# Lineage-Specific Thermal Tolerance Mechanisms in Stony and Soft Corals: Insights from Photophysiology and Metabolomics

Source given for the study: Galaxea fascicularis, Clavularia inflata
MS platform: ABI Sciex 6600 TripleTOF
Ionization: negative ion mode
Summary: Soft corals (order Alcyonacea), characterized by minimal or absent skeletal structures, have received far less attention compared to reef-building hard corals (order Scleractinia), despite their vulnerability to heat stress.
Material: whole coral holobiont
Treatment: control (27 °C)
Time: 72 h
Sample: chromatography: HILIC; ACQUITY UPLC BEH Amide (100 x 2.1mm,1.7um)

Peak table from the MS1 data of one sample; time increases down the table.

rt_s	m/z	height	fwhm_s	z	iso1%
152	320.052	8.9e5	3	-	-
152	281.089	8.9e5	5	-	-
152	125.036	8.8e5	21	-	-
152	531.168	8.6e5	7	-	-
152	824.582	7.8e5	3	-	-
152	855.583	7.4e5	3	-	-
153	82.030	4.5e6	83	-	-
153	205.062	3.8e6	4	-	-
153	571.280	3.6e6	6	1	35
153	549.489	2.3e6	6	-	-
153	418.021	1.9e6	5	-	-
153	650.190	1.4e6	9	-	-
153	185.011	1.4e6	30	-	-
153	519.442	1.2e6	5	-	-
153	651.192	1.1e6	7	-	-
153	863.496	9.5e5	5	-	-
153	402.043	9.0e5	3	-	-
153	163.051	8.4e5	24	-	-
153	398.139	8.4e5	13	-	-
153	133.004	8.3e5	3	-	-
153	107.044	7.4e5	18	-	-
153	884.602	6.8e5	3	-	-
153	627.285	8.8e6	5	1	36
153	551.505	3.5e6	5	1	36
153	535.474	3.3e6	5	1	35
153	734.550	2.2e6	5	1	48
153	286.042	1.7e6	4	-	-
153	565.521	1.5e6	5	-	-
153	145.051	1.1e6	27	-	-
153	563.505	1.1e6	6	-	-
153	254.055	9.7e5	3	-	-
153	153.031	6.5e5	16	-	-
153	198.078	6.4e5	6	-	-
153	885.602	6.2e5	3	-	-
154	931.542	1.0e7	13	1	60
154	929.527	5.5e6	13	1	59
154	673.345	3.8e6	15	1	43
154	521.458	3.1e6	6	1	42
154	204.051	3.0e6	5	-	-
154	105.046	2.9e6	38	-	-
